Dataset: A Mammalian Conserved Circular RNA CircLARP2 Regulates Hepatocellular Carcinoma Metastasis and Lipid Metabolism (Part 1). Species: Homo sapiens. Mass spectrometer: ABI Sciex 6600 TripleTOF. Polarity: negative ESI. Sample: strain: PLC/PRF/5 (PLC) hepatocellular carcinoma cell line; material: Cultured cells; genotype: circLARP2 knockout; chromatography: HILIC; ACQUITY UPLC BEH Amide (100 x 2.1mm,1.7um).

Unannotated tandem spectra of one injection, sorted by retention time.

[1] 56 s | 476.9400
| mass/charge | INTENSITY |
| ---: | ---: |
| 78.918 | 16 |
| 129.060 | 33 |
| 353.032 | 33 |
| 353.047 | 66 |
| 354.067 | 16 |
| 355.041 | 33 |
| 371.064 | 49 |
| 375.034 | 100 |
| 473.263 | 16 |
| 473.297 | 16 |

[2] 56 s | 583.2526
| mass/charge | INTENSITY |
| ---: | ---: |
| 253.135 | 11 |
| 280.956 | 11 |
| 285.116 | 100 |
| 325.180 | 11 |
| 353.042 | 11 |
| 375.034 | 22 |
| 431.193 | 22 |
| 445.214 | 11 |

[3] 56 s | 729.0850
| mass/charge | INTENSITY |
| ---: | ---: |
| 285.123 | 5 |
| 353.047 | 100 |
| 375.034 | 7 |
| 729.087 | 32 |

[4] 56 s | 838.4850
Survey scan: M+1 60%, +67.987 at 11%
| mass/charge | INTENSITY |
| ---: | ---: |
| 281.241 | 20 |
| 353.053 | 100 |
| 354.038 | 20 |
| 375.023 | 40 |
| 729.049 | 40 |
| 729.060 | 40 |
| 729.110 | 20 |
| 729.531 | 20 |
| 730.066 | 20 |
| 742.542 | 80 |
| 744.534 | 80 |
| 744.569 | 80 |
| 838.480 | 40 |

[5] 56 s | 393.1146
| mass/charge | INTENSITY |
| ---: | ---: |
| 41.998 | 4 |
| 59.017 | 9 |
| 78.918 | 4 |
| 96.959 | 9 |
| 99.930 | 4 |
| 129.052 | 9 |
| 171.947 | 4 |
| 192.050 | 9 |
| 198.071 | 21 |
| 200.107 | 4 |
| 221.150 | 4 |
| 241.041 | 4 |
| 241.069 | 100 |
| 242.074 | 9 |
| 271.070 | 4 |
| 273.070 | 4 |
| 313.278 | 4 |
| 375.018 | 4 |

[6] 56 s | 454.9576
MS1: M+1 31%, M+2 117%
| mass/charge | INTENSITY |
| ---: | ---: |
| 351.028 | 5 |
| 353.045 | 100 |
| 354.054 | 10 |
| 375.029 | 12 |

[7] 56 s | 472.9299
| mass/charge | INTENSITY |
| ---: | ---: |
| 78.922 | 2 |
| 165.897 | 2 |
| 221.156 | 3 |
| 293.180 | 2 |
| 353.042 | 100 |
| 354.046 | 8 |
| 355.054 | 10 |
| 371.056 | 35 |
| 372.052 | 2 |
| 375.034 | 5 |
| 391.005 | 6 |

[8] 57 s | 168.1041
| mass/charge | INTENSITY |
| ---: | ---: |
| 78.918 | 100 |
| 82.960 | 25 |

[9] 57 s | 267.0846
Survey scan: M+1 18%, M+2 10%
| mass/charge | INTENSITY |
| ---: | ---: |
| 61.988 | 67 |
| 78.913 | 33 |
| 78.921 | 33 |
| 80.917 | 33 |
| 96.954 | 33 |
| 98.950 | 33 |
| 115.038 | 100 |
| 129.058 | 100 |
| 171.137 | 33 |
| 182.815 | 33 |

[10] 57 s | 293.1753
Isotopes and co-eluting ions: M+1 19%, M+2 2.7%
| mass/charge | INTENSITY |
| ---: | ---: |
| 192.112 | 9 |
| 205.117 | 3 |
| 218.093 | 4 |
| 220.144 | 52 |
| 221.154 | 100 |
| 236.105 | 36 |

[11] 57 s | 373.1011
| mass/charge | INTENSITY |
| ---: | ---: |
| 59.013 | 5 |
| 78.918 | 100 |
| 93.031 | 2 |
| 129.052 | 2 |
| 156.992 | 2 |
| 158.992 | 5 |
| 218.093 | 2 |
| 220.142 | 7 |
| 220.156 | 5 |
| 221.156 | 10 |
| 222.158 | 2 |
| 223.165 | 5 |
| 236.107 | 2 |
| 237.117 | 2 |

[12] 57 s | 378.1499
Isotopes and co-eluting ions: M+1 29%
| mass/charge | INTENSITY |
| ---: | ---: |
| 61.987 | 60 |
| 78.916 | 80 |
| 80.918 | 40 |
| 93.032 | 40 |
| 96.960 | 40 |
| 129.053 | 20 |
| 220.148 | 40 |
| 221.156 | 100 |
| 236.101 | 80 |
| 277.012 | 20 |
| 277.029 | 20 |
| 298.142 | 20 |
| 299.004 | 20 |
| 305.119 | 20 |

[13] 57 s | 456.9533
| mass/charge | INTENSITY |
| ---: | ---: |
| 353.047 | 100 |
| 354.056 | 12 |
| 355.056 | 7 |
| 375.029 | 14 |

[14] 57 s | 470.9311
| mass/charge | INTENSITY |
| ---: | ---: |
| 351.033 | 4 |
| 353.044 | 100 |
| 354.030 | 4 |
| 354.040 | 4 |
| 354.059 | 4 |
| 355.030 | 4 |
| 375.029 | 9 |
| 375.048 | 4 |
| 390.997 | 6 |

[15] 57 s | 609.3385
| mass/charge | INTENSITY |
| ---: | ---: |
| 220.144 | 13 |
| 221.154 | 13 |
| 293.172 | 13 |
| 353.050 | 100 |
| 354.056 | 13 |
| 375.020 | 13 |

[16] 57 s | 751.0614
| mass/charge | INTENSITY |
| ---: | ---: |
| 165.895 | 17 |
| 293.170 | 17 |
| 353.029 | 17 |
| 353.052 | 17 |
| 375.023 | 100 |
| 609.333 | 70 |
| 609.347 | 35 |
| 751.050 | 70 |

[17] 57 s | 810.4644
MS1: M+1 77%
| mass/charge | INTENSITY |
| ---: | ---: |
| 78.913 | 25 |
| 375.020 | 50 |
| 375.045 | 50 |
| 609.322 | 25 |
| 714.488 | 25 |
| 716.510 | 100 |
| 751.058 | 50 |
| 810.455 | 50 |

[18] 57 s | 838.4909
| mass/charge | INTENSITY |
| ---: | ---: |
| 78.917 | 40 |
| 78.925 | 20 |
| 80.913 | 20 |
| 253.226 | 60 |
| 255.225 | 20 |
| 355.059 | 20 |
| 716.510 | 60 |
| 742.518 | 80 |
| 742.533 | 40 |
| 744.560 | 100 |
| 744.583 | 20 |
| 745.534 | 20 |
| 745.577 | 40 |
| 764.507 | 20 |

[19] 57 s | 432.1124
| mass/charge | INTENSITY |
| ---: | ---: |
| 59.020 | 11 |
| 61.988 | 5 |
| 78.920 | 100 |
| 80.914 | 5 |
| 116.925 | 11 |
| 118.909 | 5 |
| 129.052 | 16 |
| 130.058 | 5 |
| 158.841 | 21 |
| 221.150 | 5 |
| 236.110 | 11 |
| 237.112 | 11 |
| 281.090 | 5 |
| 281.108 | 5 |
| 372.066 | 11 |
| 375.020 | 26 |

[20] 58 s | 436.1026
| mass/charge | INTENSITY |
| ---: | ---: |
| 61.989 | 6 |
| 78.920 | 31 |
| 80.917 | 100 |
| 119.949 | 6 |
| 129.056 | 6 |
| 162.840 | 25 |
| 193.052 | 12 |
| 281.092 | 6 |
| 351.025 | 19 |
| 376.036 | 19 |
| 432.331 | 6 |

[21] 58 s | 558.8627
| mass/charge | INTENSITY |
| ---: | ---: |
| 78.917 | 6 |
| 80.914 | 6 |
| 129.056 | 11 |
| 182.823 | 17 |
| 241.071 | 6 |
| 281.106 | 6 |
| 351.028 | 11 |
| 353.050 | 100 |
| 354.046 | 11 |
| 355.049 | 11 |
| 356.050 | 6 |
| 375.031 | 68 |
| 377.029 | 6 |
| 454.953 | 22 |
| 454.977 | 6 |
| 456.945 | 22 |
| 456.969 | 11 |
| 457.949 | 6 |

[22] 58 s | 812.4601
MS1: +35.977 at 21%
| mass/charge | INTENSITY |
| ---: | ---: |
| 80.916 | 11 |
| 180.826 | 11 |
| 253.220 | 11 |
| 255.229 | 11 |
| 353.052 | 21 |
| 375.023 | 21 |
| 480.298 | 11 |
| 716.510 | 100 |
| 716.552 | 21 |
| 718.509 | 21 |

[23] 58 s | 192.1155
| mass/charge | INTENSITY |
| ---: | ---: |
| 71.993 | 36 |
| 74.007 | 100 |
| 117.033 | 9 |
| 120.044 | 9 |
| 177.096 | 27 |

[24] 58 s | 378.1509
| mass/charge | INTENSITY |
| ---: | ---: |
| 61.986 | 11 |
| 71.013 | 6 |
| 78.918 | 11 |
| 96.959 | 11 |
| 116.058 | 6 |
| 134.031 | 6 |
| 148.051 | 17 |
| 177.094 | 100 |
| 192.116 | 23 |
| 208.137 | 6 |
| 217.073 | 6 |
| 217.086 | 11 |
| 218.091 | 11 |
| 220.142 | 6 |
| 220.154 | 6 |
| 221.139 | 11 |
| 221.152 | 17 |
| 236.107 | 17 |
| 237.119 | 6 |
| 277.015 | 17 |
| 293.175 | 6 |
| 298.987 | 6 |

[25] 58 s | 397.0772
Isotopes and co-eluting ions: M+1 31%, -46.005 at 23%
| mass/charge | INTENSITY |
| ---: | ---: |
| 61.988 | 25 |
| 78.921 | 25 |
| 80.918 | 75 |
| 129.056 | 25 |
| 220.146 | 25 |
| 221.150 | 100 |
| 236.105 | 75 |
| 275.161 | 50 |
| 276.996 | 25 |
| 314.974 | 25 |
| 325.053 | 50 |
| 369.039 | 25 |

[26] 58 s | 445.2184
| mass/charge | INTENSITY |
| ---: | ---: |
| 71.013 | 6 |
| 78.916 | 9 |
| 80.918 | 2 |
| 129.053 | 35 |
| 151.043 | 4 |
| 169.050 | 2 |
| 182.828 | 2 |
| 220.144 | 23 |
| 221.156 | 69 |
| 222.158 | 4 |
| 223.060 | 2 |
| 231.170 | 2 |
| 236.103 | 100 |
| 237.110 | 5 |
| 275.173 | 11 |
| 276.164 | 2 |
| 293.170 | 27 |
| 372.171 | 2 |
| 372.198 | 4 |
| 427.222 | 2 |
| 445.220 | 18 |

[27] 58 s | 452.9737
| mass/charge | INTENSITY |
| ---: | ---: |
| 78.917 | 11 |
| 80.912 | 6 |
| 80.921 | 11 |
| 96.961 | 6 |
| 129.055 | 23 |
| 163.896 | 17 |
| 220.140 | 17 |
| 220.152 | 17 |
| 221.154 | 33 |
| 236.105 | 42 |
| 293.168 | 11 |
| 293.189 | 11 |
| 351.033 | 32 |
| 352.037 | 100 |
| 353.052 | 23 |
| 370.985 | 11 |
| 389.010 | 11 |
| 434.947 | 11 |
| 434.970 | 11 |
| 445.202 | 17 |
| 445.225 | 17 |
| 445.243 | 11 |

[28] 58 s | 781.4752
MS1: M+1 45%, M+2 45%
| mass/charge | INTENSITY |
| ---: | ---: |
| 352.039 | 18 |
| 353.039 | 9 |
| 370.993 | 9 |
| 452.968 | 9 |
| 455.945 | 9 |
| 456.927 | 9 |
| 456.951 | 9 |
| 685.496 | 9 |
| 685.529 | 27 |
| 687.536 | 100 |
| 688.531 | 9 |
| 731.509 | 9 |
| 731.547 | 9 |
| 781.465 | 9 |

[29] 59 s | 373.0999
| mass/charge | INTENSITY |
| ---: | ---: |
| 78.918 | 100 |
| 93.039 | 2 |
| 158.992 | 5 |

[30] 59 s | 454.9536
| mass/charge | INTENSITY |
| ---: | ---: |
| 353.044 | 100 |
| 354.051 | 8 |
| 375.037 | 10 |

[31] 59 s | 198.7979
| mass/charge | INTENSITY |
| ---: | ---: |
| 78.917 | 71 |
| 80.918 | 100 |
| 96.957 | 31 |
| 96.965 | 10 |
| 99.924 | 31 |
| 99.931 | 10 |
| 116.922 | 21 |
| 140.867 | 10 |
| 156.890 | 10 |
| 183.015 | 10 |

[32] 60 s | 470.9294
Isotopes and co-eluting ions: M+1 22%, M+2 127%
| mass/charge | INTENSITY |
| ---: | ---: |
| 129.058 | 3 |
| 163.899 | 3 |
| 221.156 | 3 |
| 353.044 | 100 |
| 354.046 | 6 |
| 391.005 | 9 |

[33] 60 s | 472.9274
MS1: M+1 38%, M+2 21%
| mass/charge | INTENSITY |
| ---: | ---: |
| 353.044 | 100 |
| 354.056 | 5 |
| 355.056 | 6 |
| 371.058 | 21 |
| 391.002 | 6 |

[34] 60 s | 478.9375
| mass/charge | INTENSITY |
| ---: | ---: |
| 78.918 | 10 |
| 80.916 | 10 |
| 129.048 | 5 |
| 182.824 | 5 |
| 184.806 | 5 |
| 236.101 | 5 |
| 353.039 | 30 |
| 354.048 | 10 |
| 354.062 | 5 |
| 355.043 | 5 |
| 371.044 | 5 |
| 371.066 | 5 |
| 375.026 | 100 |
| 376.028 | 16 |
| 377.037 | 5 |
| 390.997 | 5 |
| 399.317 | 5 |
| 473.250 | 5 |
| 473.269 | 10 |

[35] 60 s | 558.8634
| mass/charge | INTENSITY |
| ---: | ---: |
| 78.921 | 6 |
| 80.914 | 6 |
| 129.052 | 12 |
| 180.843 | 12 |
| 182.813 | 6 |
| 182.824 | 29 |
| 217.985 | 6 |
| 242.076 | 6 |
| 353.036 | 100 |
| 354.043 | 17 |
| 355.043 | 6 |
| 356.055 | 6 |
| 375.023 | 62 |
| 375.042 | 32 |
| 376.031 | 6 |
| 390.972 | 6 |
| 397.066 | 6 |
| 454.940 | 17 |
| 454.973 | 12 |
| 455.957 | 12 |
| 456.945 | 12 |
| 456.966 | 6 |

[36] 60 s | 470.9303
| mass/charge | INTENSITY |
| ---: | ---: |
| 353.050 | 100 |
| 354.043 | 5 |
| 391.008 | 5 |

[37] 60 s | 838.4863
| mass/charge | INTENSITY |
| ---: | ---: |
| 78.920 | 10 |
| 80.918 | 5 |
| 255.232 | 3 |
| 279.232 | 5 |
| 281.243 | 13 |
| 282.257 | 3 |
| 353.044 | 22 |
| 452.271 | 3 |
| 454.964 | 3 |
| 480.301 | 3 |
| 742.526 | 25 |
| 743.529 | 3 |
| 744.495 | 10 |
| 744.545 | 100 |
| 745.527 | 3 |
| 745.553 | 8 |
| 764.480 | 3 |
| 764.522 | 8 |
| 764.546 | 3 |
| 793.488 | 3 |

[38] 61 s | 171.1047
| mass/charge | INTENSITY |
| ---: | ---: |
| 69.000 | 33 |
| 78.921 | 67 |
| 79.958 | 67 |
| 80.912 | 33 |
| 83.052 | 33 |
| 116.053 | 67 |
| 141.044 | 100 |
| 143.055 | 33 |
| 144.042 | 33 |
| 144.052 | 33 |

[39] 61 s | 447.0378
| mass/charge | INTENSITY |
| ---: | ---: |
| 61.985 | 13 |
| 78.917 | 51 |
| 80.916 | 100 |
| 114.035 | 13 |
| 129.061 | 13 |
| 169.094 | 26 |
| 221.164 | 26 |
| 222.150 | 13 |
| 237.095 | 13 |
| 237.106 | 13 |
| 238.109 | 26 |
| 294.172 | 13 |
| 388.057 | 13 |
| 429.280 | 13 |

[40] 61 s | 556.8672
| mass/charge | INTENSITY |
| ---: | ---: |
| 129.052 | 9 |
| 163.896 | 9 |
| 178.838 | 9 |
| 180.826 | 18 |
| 180.839 | 27 |
| 182.828 | 9 |
| 241.073 | 9 |
| 353.044 | 100 |
| 354.054 | 44 |
| 371.042 | 9 |
| 373.854 | 9 |
| 375.031 | 44 |
| 437.241 | 9 |
| 447.137 | 18 |
| 447.357 | 9 |
| 454.925 | 9 |
| 454.952 | 44 |
| 455.969 | 9 |

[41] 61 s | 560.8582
| mass/charge | INTENSITY |
| ---: | ---: |
| 129.056 | 11 |
| 180.829 | 4 |
| 182.815 | 4 |
| 182.830 | 4 |
| 184.831 | 11 |
| 353.047 | 100 |
| 354.035 | 4 |
| 355.043 | 11 |
| 375.023 | 18 |
| 376.017 | 4 |
| 377.015 | 4 |
| 454.955 | 4 |
| 456.951 | 24 |
| 478.925 | 4 |
| 484.962 | 4 |
| 557.290 | 4 |

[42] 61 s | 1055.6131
| mass/charge | INTENSITY |
| ---: | ---: |
| 353.052 | 48 |
| 355.040 | 7 |
| 456.930 | 7 |
| 600.014 | 7 |
| 1055.609 | 100 |

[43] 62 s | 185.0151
| mass/charge | INTENSITY |
| ---: | ---: |
| 79.954 | 11 |
| 80.919 | 100 |
| 95.950 | 5 |
| 96.963 | 16 |
| 170.012 | 5 |

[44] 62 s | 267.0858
| mass/charge | INTENSITY |
| ---: | ---: |
| 78.921 | 20 |
| 80.917 | 60 |
| 96.960 | 20 |
| 98.957 | 40 |
| 115.037 | 60 |
| 129.056 | 100 |
| 137.021 | 20 |
| 182.819 | 20 |

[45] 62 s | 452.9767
| mass/charge | INTENSITY |
| ---: | ---: |
| 80.918 | 33 |
| 115.044 | 33 |
| 129.056 | 49 |
| 171.100 | 33 |
| 280.988 | 16 |
| 351.009 | 16 |
| 351.033 | 49 |
| 351.999 | 16 |
| 352.047 | 100 |
| 353.039 | 33 |
| 353.057 | 16 |
| 369.979 | 16 |
| 370.993 | 33 |
| 434.949 | 33 |

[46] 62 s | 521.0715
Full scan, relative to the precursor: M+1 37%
| mass/charge | INTENSITY |
| ---: | ---: |
| 61.988 | 3 |
| 80.914 | 3 |
| 129.051 | 3 |
| 165.054 | 3 |
| 351.025 | 3 |
| 351.944 | 3 |
| 353.055 | 100 |
| 354.056 | 11 |
| 354.075 | 3 |
| 375.028 | 11 |
| 376.025 | 3 |
| 390.988 | 11 |
| 391.002 | 24 |
| 391.994 | 9 |
| 393.013 | 6 |
| 417.191 | 3 |
| 455.225 | 3 |
| 462.977 | 3 |

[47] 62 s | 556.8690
| mass/charge | INTENSITY |
| ---: | ---: |
| 116.930 | 7 |
| 129.051 | 14 |
| 129.059 | 7 |
| 180.831 | 21 |
| 180.841 | 14 |
| 182.821 | 7 |
| 351.038 | 7 |
| 353.049 | 100 |
| 354.048 | 28 |
| 375.034 | 35 |
| 390.996 | 14 |
| 454.961 | 39 |
| 456.947 | 7 |

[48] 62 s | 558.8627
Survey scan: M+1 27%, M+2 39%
| mass/charge | INTENSITY |
| ---: | ---: |
| 80.917 | 4 |
| 129.056 | 18 |
| 165.891 | 4 |
| 182.822 | 18 |
| 281.094 | 4 |
| 353.047 | 100 |
| 354.043 | 7 |
| 354.059 | 11 |
| 354.069 | 4 |
| 355.054 | 7 |
| 356.058 | 4 |
| 372.068 | 4 |
| 375.028 | 32 |
| 376.008 | 4 |
| 377.017 | 4 |
| 391.013 | 7 |
| 454.937 | 4 |
| 454.949 | 7 |
| 456.950 | 23 |
| 456.983 | 4 |
| 457.960 | 4 |

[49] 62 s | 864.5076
| mass/charge | INTENSITY |
| ---: | ---: |
| 78.917 | 33 |
| 129.055 | 17 |
| 182.828 | 17 |
| 281.245 | 17 |
| 327.227 | 17 |
| 353.044 | 95 |
| 353.060 | 17 |
| 375.026 | 33 |
| 454.940 | 17 |
| 456.962 | 17 |
| 768.537 | 33 |
| 768.568 | 33 |
| 770.560 | 100 |
| 790.478 | 17 |
| 790.521 | 66 |
| 864.514 | 33 |

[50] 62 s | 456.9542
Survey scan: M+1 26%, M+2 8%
| mass/charge | INTENSITY |
| ---: | ---: |
| 353.047 | 100 |
| 354.048 | 6 |
| 355.051 | 8 |
| 375.034 | 9 |

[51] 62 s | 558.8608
| mass/charge | INTENSITY |
| ---: | ---: |
| 129.061 | 5 |
| 182.811 | 3 |
| 182.822 | 9 |
| 182.836 | 3 |
| 353.042 | 100 |
| 354.045 | 8 |
| 355.040 | 5 |
| 355.059 | 3 |
| 375.028 | 18 |
| 454.949 | 3 |
| 456.950 | 7 |

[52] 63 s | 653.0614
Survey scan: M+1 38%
| mass/charge | INTENSITY |
| ---: | ---: |
| 78.917 | 7 |
| 208.997 | 4 |
| 351.939 | 4 |
| 353.047 | 100 |
| 354.040 | 4 |
| 375.028 | 11 |
| 454.955 | 7 |
| 456.950 | 4 |
| 653.065 | 4 |

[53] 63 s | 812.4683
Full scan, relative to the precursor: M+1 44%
| mass/charge | INTENSITY |
| ---: | ---: |
| 78.921 | 12 |
| 80.918 | 19 |
| 253.217 | 6 |
| 353.039 | 19 |
| 375.012 | 6 |
| 716.506 | 100 |
| 717.518 | 12 |
| 717.541 | 12 |
| 718.508 | 6 |
| 718.539 | 19 |
| 738.503 | 6 |

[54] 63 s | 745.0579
| mass/charge | INTENSITY |
| ---: | ---: |
| 253.215 | 3 |
| 255.240 | 7 |
| 281.252 | 17 |
| 282.249 | 7 |
| 353.047 | 100 |
| 354.045 | 3 |
| 481.314 | 3 |
| 745.058 | 9 |

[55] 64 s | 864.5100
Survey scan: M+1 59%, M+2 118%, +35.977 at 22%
| mass/charge | INTENSITY |
| ---: | ---: |
| 78.918 | 9 |
| 115.038 | 14 |
| 116.925 | 5 |
| 129.051 | 5 |
| 163.899 | 5 |
| 180.822 | 5 |
| 182.824 | 5 |
| 281.099 | 5 |
| 281.257 | 5 |
| 353.036 | 5 |
| 375.031 | 5 |
| 391.002 | 5 |
| 454.931 | 5 |
| 454.964 | 18 |
| 456.944 | 5 |
| 527.071 | 5 |
| 716.502 | 5 |
| 768.525 | 18 |
| 770.552 | 100 |
| 771.558 | 14 |
| 790.533 | 42 |
| 864.505 | 56 |

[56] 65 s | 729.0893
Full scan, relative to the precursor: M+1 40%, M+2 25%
| mass/charge | INTENSITY |
| ---: | ---: |
| 353.044 | 100 |
| 354.043 | 6 |
| 375.026 | 10 |

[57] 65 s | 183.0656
| mass/charge | INTENSITY |
| ---: | ---: |
| 41.007 | 3 |
| 57.035 | 3 |
| 66.002 | 3 |
| 78.918 | 100 |
| 80.916 | 83 |
| 95.015 | 6 |
| 97.931 | 3 |
| 99.928 | 6 |
| 101.058 | 3 |
| 101.918 | 3 |
| 101.930 | 3 |
| 109.016 | 9 |
| 123.001 | 3 |
| 137.015 | 3 |
| 139.082 | 15 |
| 178.839 | 3 |
| 178.854 | 6 |

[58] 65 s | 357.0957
| mass/charge | INTENSITY |
| ---: | ---: |
| 59.013 | 39 |
| 79.959 | 100 |
| 81.951 | 39 |
| 83.959 | 20 |
| 233.146 | 20 |
| 241.077 | 20 |
| 243.030 | 39 |
| 274.087 | 20 |
| 275.095 | 20 |
| 275.107 | 20 |
| 329.037 | 20 |
| 329.055 | 20 |
| 357.101 | 78 |

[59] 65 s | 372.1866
| mass/charge | INTENSITY |
| ---: | ---: |
| 59.012 | 25 |
| 61.988 | 25 |
| 78.917 | 75 |
| 79.957 | 75 |
| 93.032 | 50 |
| 94.041 | 50 |
| 100.931 | 25 |
| 129.055 | 25 |
| 156.992 | 75 |
| 158.001 | 100 |
| 278.033 | 25 |
| 357.095 | 25 |

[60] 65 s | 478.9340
| mass/charge | INTENSITY |
| ---: | ---: |
| 156.996 | 20 |
| 353.047 | 20 |
| 354.048 | 20 |
| 372.057 | 20 |
| 375.031 | 100 |
